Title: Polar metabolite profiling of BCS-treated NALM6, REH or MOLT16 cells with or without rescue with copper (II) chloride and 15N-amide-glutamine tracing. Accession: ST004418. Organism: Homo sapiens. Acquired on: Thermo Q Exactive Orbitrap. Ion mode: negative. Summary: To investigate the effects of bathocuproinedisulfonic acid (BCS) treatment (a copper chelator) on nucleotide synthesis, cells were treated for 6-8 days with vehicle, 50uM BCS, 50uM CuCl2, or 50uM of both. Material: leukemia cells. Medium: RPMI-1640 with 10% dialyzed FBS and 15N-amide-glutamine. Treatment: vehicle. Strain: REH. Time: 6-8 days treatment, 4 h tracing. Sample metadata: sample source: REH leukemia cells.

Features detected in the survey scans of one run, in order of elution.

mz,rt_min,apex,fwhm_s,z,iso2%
139.025,3.56,1.9e5,9,-,-
179.991,3.56,1.6e5,6,-,-
188.954,3.56,1.5e5,9,-,-
427.178,3.56,1.5e5,6,-,-
125.013,3.56,1.5e5,9,-,-
454.969,3.58,3.5e5,3,-,-
87.009,3.58,6.3e5,18,-,-
382.984,3.58,4.9e5,7,1,21
199.949,3.58,2.9e5,16,-,-
124.014,3.58,2.0e5,16,-,-
88.988,3.58,1.6e5,99,-,-
396.971,3.61,7.5e5,6,-,-
223.986,3.61,4.1e5,4,-,-
427.167,3.61,2.5e5,7,-,-
430.940,3.61,2.3e5,17,-,-
402.968,3.61,1.7e5,17,-,-
136.006,3.63,2.2e6,55,-,-
212.966,3.63,9.3e5,18,-,-
109.989,3.63,3.5e5,10,-,-
844.893,3.63,3.5e5,9,-,-
85.030,3.63,3.3e5,28,-,-
806.594,3.63,2.5e5,13,-,-
308.960,3.63,1.8e5,14,-,-
366.970,3.65,4.8e5,14,-,-
152.973,3.65,2.1e6,43,-,-
230.947,3.65,1.7e6,45,-,-
167.990,3.65,1.7e6,38,-,-
151.965,3.65,1.3e6,43,-,-
132.058,3.65,8.5e5,4,-,-
148.053,3.65,7.5e5,4,-,-
191.021,3.65,6.5e5,9,-,-
136.053,3.65,6.3e5,4,-,-
397.947,3.65,5.4e5,4,-,-
216.934,3.65,5.2e5,25,-,-
109.985,3.65,3.9e5,15,-,-
143.968,3.65,3.6e5,4,-,-
95.014,3.65,3.4e5,19,-,-
71.014,3.65,3.4e5,31,-,-
145.016,3.65,3.3e5,15,-,-
276.981,3.65,2.9e5,24,-,-
157.053,3.65,2.9e5,6,-,-
172.955,3.65,2.5e5,10,-,-
108.996,3.65,2.2e5,18,-,-
112.014,3.65,2.2e5,13,-,-
187.949,3.65,1.8e5,15,-,-
490.882,3.67,9.6e5,4,-,-
245.972,3.67,4.0e5,3,-,-
106.997,3.68,8.8e5,7,-,-
92.014,3.68,7.1e5,31,-,-
426.962,3.68,6.6e5,10,-,-
213.983,3.68,6.4e5,4,-,-
384.944,3.68,5.5e5,26,-,-
108.977,3.68,3.7e5,18,-,-
395.169,3.68,3.6e5,4,-,-
322.989,3.68,1.6e5,6,-,-
520.965,3.70,7.9e5,8,-,-
618.956,3.70,6.7e5,6,1,-
144.960,3.70,4.4e5,19,-,-
84.976,3.70,3.8e5,9,-,-
353.975,3.70,3.3e5,9,-,-
522.964,3.70,2.0e5,4,-,-
823.914,3.73,2.1e6,12,1,-
291.957,3.73,2.0e6,39,-,-
794.936,3.73,6.9e5,4,-,-
293.953,3.73,4.6e5,9,-,-
83.991,3.73,3.2e5,13,-,-
335.948,3.73,3.0e5,11,-,-
372.958,3.73,2.3e5,4,-,-
383.951,3.75,7.2e5,16,-,-
395.180,3.75,5.6e5,6,-,-
108.996,3.75,4.6e5,6,-,-
141.021,3.75,4.6e5,34,-,-
167.960,3.75,3.7e5,22,-,-
262.978,3.75,2.7e5,6,-,-
277.944,3.77,1.7e6,4,-,-
230.963,3.77,4.4e5,14,-,-
492.933,3.77,2.9e5,6,-,-
183.001,3.78,1.7e6,16,-,-
263.956,3.78,2.5e5,7,-,-
625.951,3.78,2.5e5,4,-,-
307.130,3.78,2.4e5,6,-,-
277.990,3.79,5.2e5,6,-,-
394.893,3.79,3.3e5,7,-,-
257.873,3.80,1.9e6,6,-,-
394.759,3.80,1.2e6,13,-,-
154.998,3.80,9.9e5,7,-,-
201.022,3.80,8.7e5,9,-,-
168.968,3.80,7.8e5,38,-,-
139.025,3.80,7.6e5,7,-,-
200.957,3.80,7.4e5,32,-,-
113.962,3.80,7.2e5,25,-,-
153.990,3.80,7.0e5,16,-,-
187.961,3.80,6.0e5,22,-,-
290.958,3.80,5.9e5,4,-,-
227.011,3.80,5.1e5,6,-,-
398.978,3.80,4.6e5,4,-,-
109.985,3.80,4.3e5,6,-,-
230.996,3.80,4.1e5,5,-,-
306.843,3.80,4.0e5,4,-,-
586.994,3.80,3.6e5,9,-,-
259.967,3.80,3.1e5,6,-,-
302.015,3.80,2.8e5,6,-,-
106.997,3.82,1.6e6,7,-,-
87.885,3.82,1.5e6,12,-,-
152.984,3.82,7.9e5,12,-,-
126.988,3.82,7.7e5,7,-,-
259.964,3.82,6.7e5,7,-,-
241.975,3.82,5.9e5,4,-,-
176.985,3.82,5.5e5,7,-,-
291.950,3.82,5.2e5,6,-,-
261.990,3.82,3.5e5,9,-,-
367.007,3.85,1.1e6,28,-,-
165.998,3.85,8.4e5,6,-,-
154.995,3.87,6.3e5,10,-,-
155.964,3.87,5.8e5,7,-,-
366.989,3.87,5.4e5,22,-,-
337.013,3.87,4.5e5,5,-,-
364.990,3.87,4.4e5,4,-,-
336.020,3.89,5.4e5,12,-,-
258.191,3.89,2.6e5,7,-,-
261.975,3.90,1.3e6,6,-,-
261.990,3.92,7.4e5,4,-,-
394.763,3.95,1.1e6,16,-,-
257.939,3.95,7.6e5,9,-,-
260.002,3.95,6.2e5,4,-,-
306.967,3.97,2.0e6,10,-,-
229.999,3.97,1.1e6,4,-,-
147.021,3.97,8.6e5,7,-,-
259.965,3.97,6.2e5,4,-,-
261.974,3.99,2.4e6,12,-,-
153.008,3.99,1.7e6,45,-,-
175.487,3.99,1.7e6,10,-,-
307.004,3.99,1.6e6,13,-,-
257.935,3.99,1.2e6,4,-,-
185.962,3.99,1.1e6,6,-,-
180.989,3.99,1.1e6,10,-,-
218.991,3.99,1.0e6,13,-,-
84.976,3.99,7.0e5,7,-,-
246.970,3.99,6.1e5,4,-,-
114.970,4.02,2.1e6,49,-,-
261.991,4.02,1.7e6,13,-,-
258.008,4.02,1.6e6,4,-,-
128.966,4.02,1.5e6,47,-,-
154.995,4.02,1.4e6,13,-,-
229.976,4.02,1.4e6,8,-,-
147.016,4.02,1.1e6,6,-,-
78.906,4.02,1.1e6,9,-,-
139.031,4.02,1.0e6,20,-,-
233.978,4.02,8.7e5,17,-,-
247.978,4.02,8.6e5,19,-,-
309.994,4.02,8.5e5,7,-,-
217.983,4.02,8.3e5,7,-,-
108.005,4.02,8.2e5,22,-,-
283.988,4.02,8.1e5,6,-,-
310.978,4.02,7.5e5,9,-,-
257.940,4.04,1.3e6,6,-,-
258.016,4.04,1.3e6,7,-,-
460.906,4.04,8.5e5,6,-,-
275.014,4.04,7.8e5,11,-,-
364.992,4.06,2.4e6,4,-,-
274.001,4.06,1.9e6,7,-,-
258.191,4.06,3.5e5,7,-,-
380.986,4.07,1.3e6,19,-,-
215.988,4.07,1.2e6,17,-,-
257.944,4.07,1.0e6,3,-,-
229.955,4.07,9.3e5,7,-,-
258.030,4.09,1.5e6,7,-,-
416.948,4.09,1.2e6,14,-,-
202.015,4.09,9.8e5,6,-,-
198.987,4.09,8.8e5,10,-,-
307.004,4.11,1.9e6,7,-,-
189.980,4.11,1.4e6,7,-,-
230.996,4.11,1.1e6,8,-,-
259.873,4.13,6.2e5,7,-,-
258.012,4.14,1.9e6,10,-,-
259.964,4.14,1.2e6,8,-,-
263.972,4.14,9.6e5,16,-,-
339.961,4.14,7.8e5,6,-,-
286.972,4.16,1.4e6,7,-,-
258.191,4.18,4.3e5,6,-,-
176.985,4.19,1.3e6,9,-,-
259.967,4.19,1.2e6,12,-,-
257.940,4.21,1.7e6,13,-,-
215.988,4.21,1.6e6,7,-,-
140.992,4.21,1.6e6,10,-,-
263.992,4.21,1.1e6,6,-,-
395.008,4.23,1.7e6,12,-,-
87.997,4.24,2.2e6,6,-,-
261.959,4.24,1.6e6,6,-,-
364.992,4.24,1.4e6,12,-,-
141.986,4.24,1.4e6,9,-,-
258.020,4.24,1.0e6,4,-,-
416.948,4.24,9.7e5,6,-,-
258.874,4.24,7.9e5,9,-,-
307.004,4.25,2.1e6,4,-,-
394.764,4.25,1.6e6,7,-,-
126.988,4.26,1.7e6,7,-,-
183.001,4.26,1.7e6,9,-,-
255.234,4.26,9.3e5,6,-,-
275.014,4.26,8.8e5,4,-,-
